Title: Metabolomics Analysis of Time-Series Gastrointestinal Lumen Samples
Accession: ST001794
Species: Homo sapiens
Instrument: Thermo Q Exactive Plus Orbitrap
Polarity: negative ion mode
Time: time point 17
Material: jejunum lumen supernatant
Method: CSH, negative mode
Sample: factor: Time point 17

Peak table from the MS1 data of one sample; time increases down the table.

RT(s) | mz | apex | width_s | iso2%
295 | 202.9860 | 2.1e5 | 19 | -
295 | 383.1733 | 1.7e5 | 4 | -
295 | 287.9932 | 1.5e5 | 6 | -
295 | 288.0298 | 1.4e5 | 5 | -
295 | 619.4597 | 1.4e5 | 5 | -
295 | 143.0195 | 1.2e5 | 3 | -
295 | 284.9895 | 1.1e5 | 5 | -
295 | 302.0875 | 1.1e5 | 5 | -
295 | 426.9318 | 1.1e5 | 4 | -
295 | 344.1343 | 3.2e5 | 7 | -
295 | 230.0479 | 2.6e5 | 7 | -
295 | 209.0032 | 1.3e5 | 8 | -
295 | 414.8859 | 1.3e5 | 5 | -
295 | 336.9086 | 1.2e5 | 7 | -
295 | 290.1750 | 1.1e5 | 6 | -
295 | 417.3208 | 1.1e5 | 6 | -
296 | 212.0993 | 1.6e5 | 13 | -
296 | 199.1693 | 1.5e5 | 9 | -
296 | 157.0854 | 1.4e5 | 2 | -
296 | 487.3986 | 2.2e5 | 3 | -
296 | 299.0050 | 2.1e5 | 13 | -
296 | 121.0278 | 1.4e5 | 4 | -
296 | 358.9939 | 1.1e5 | 4 | -
297 | 501.4145 | 8.3e5 | 3 | -
297 | 116.9708 | 1.3e5 | 5 | -
297 | 858.5467 | 1.2e5 | 2 | -
297 | 477.3699 | 5.1e5 | 3 | 35
297 | 137.0259 | 2.0e5 | 5 | -
297 | 439.2822 | 1.6e5 | 5 | -
297 | 115.9191 | 1.2e5 | 5 | -
298 | 212.1268 | 8.2e5 | 3 | -
298 | 286.9108 | 3.5e5 | 4 | -
298 | 482.3315 | 2.8e5 | 8 | -
298 | 872.5629 | 1.7e5 | 3 | -
298 | 142.0394 | 1.0e5 | 3 | -
298 | 232.9781 | 3.0e5 | 9 | -
298 | 776.5432 | 2.2e5 | 3 | -
298 | 288.9077 | 1.9e5 | 3 | -
298 | 214.0643 | 1.4e5 | 3 | -
299 | 304.2104 | 2.2e5 | 3 | -
299 | 196.0237 | 1.3e5 | 3 | -
299 | 215.0811 | 1.3e5 | 3 | -
299 | 213.0227 | 1.2e5 | 4 | -
299 | 175.9517 | 1.1e5 | 3 | -
299 | 481.3288 | 8.3e5 | 9 | -
299 | 212.0549 | 4.2e5 | 25 | -
299 | 483.3255 | 3.2e5 | 9 | -
299 | 409.2434 | 1.6e5 | 6 | -
299 | 242.9843 | 1.1e5 | 4 | -
300 | 823.5594 | 1.1e5 | 3 | -
300 | 544.4482 | 8.5e5 | 3 | 31
300 | 922.5772 | 7.8e5 | 4 | -
300 | 863.5632 | 7.4e5 | 4 | 21
300 | 568.4926 | 5.5e5 | 3 | -
300 | 344.1342 | 3.5e5 | 13 | -
300 | 554.4771 | 3.0e5 | 3 | -
300 | 908.5620 | 2.6e5 | 3 | -
300 | 137.0259 | 2.5e5 | 6 | -
300 | 294.1783 | 2.5e5 | 3 | -
300 | 471.3826 | 2.1e5 | 3 | -
300 | 450.3133 | 2.0e5 | 8 | -
300 | 221.1535 | 1.4e5 | 2 | -
300 | 816.5312 | 1.4e5 | 3 | -
300 | 210.1439 | 1.2e5 | 3 | -
300 | 446.3549 | 1.2e5 | 7 | -
300 | 508.4719 | 1.1e5 | 2 | -
301 | 419.3182 | 3.1e5 | 15 | -
301 | 470.2668 | 1.2e5 | 10 | -
301 | 405.2667 | 1.2e5 | 4 | -
301 | 214.0646 | 1.9e5 | 8 | -
302 | 212.9260 | 2.8e5 | 8 | -
302 | 211.2263 | 2.8e5 | 6 | -
302 | 332.2695 | 1.5e5 | 7 | -
302 | 262.0200 | 3.0e5 | 38 | -
302 | 393.2942 | 2.1e5 | 18 | -
303 | 866.5898 | 6.0e5 | 4 | 20
303 | 508.3477 | 2.1e5 | 3 | -
303 | 758.5768 | 1.4e5 | 2 | -
303 | 314.9265 | 1.1e5 | 2 | -
303 | 734.5326 | 1.9e5 | 2 | -
303 | 220.0189 | 1.6e5 | 4 | -
303 | 286.9109 | 1.6e5 | 1 | -
303 | 394.2614 | 1.6e5 | 3 | -
303 | 186.1123 | 1.0e5 | 9 | -
304 | 159.1011 | 1.3e5 | 11 | -
304 | 197.0473 | 2.4e5 | 9 | -
304 | 284.2666 | 2.4e5 | 15 | -
304 | 493.3577 | 1.8e5 | 8 | -
304 | 279.2318 | 1.7e5 | 5 | -
304 | 501.4144 | 1.5e5 | 3 | -
304 | 236.1040 | 1.4e5 | 4 | -
304 | 302.0876 | 1.3e5 | 5 | -
304 | 831.5350 | 5.6e5 | 5 | 13
304 | 139.0054 | 5.0e5 | 4 | -
304 | 898.5767 | 4.8e5 | 6 | -
304 | 288.0297 | 1.6e5 | 8 | -
305 | 298.1290 | 3.6e5 | 12 | -
305 | 508.3738 | 2.2e5 | 2 | -
305 | 269.0874 | 1.5e5 | 2 | -
305 | 391.3023 | 8.4e4 | 2 | -
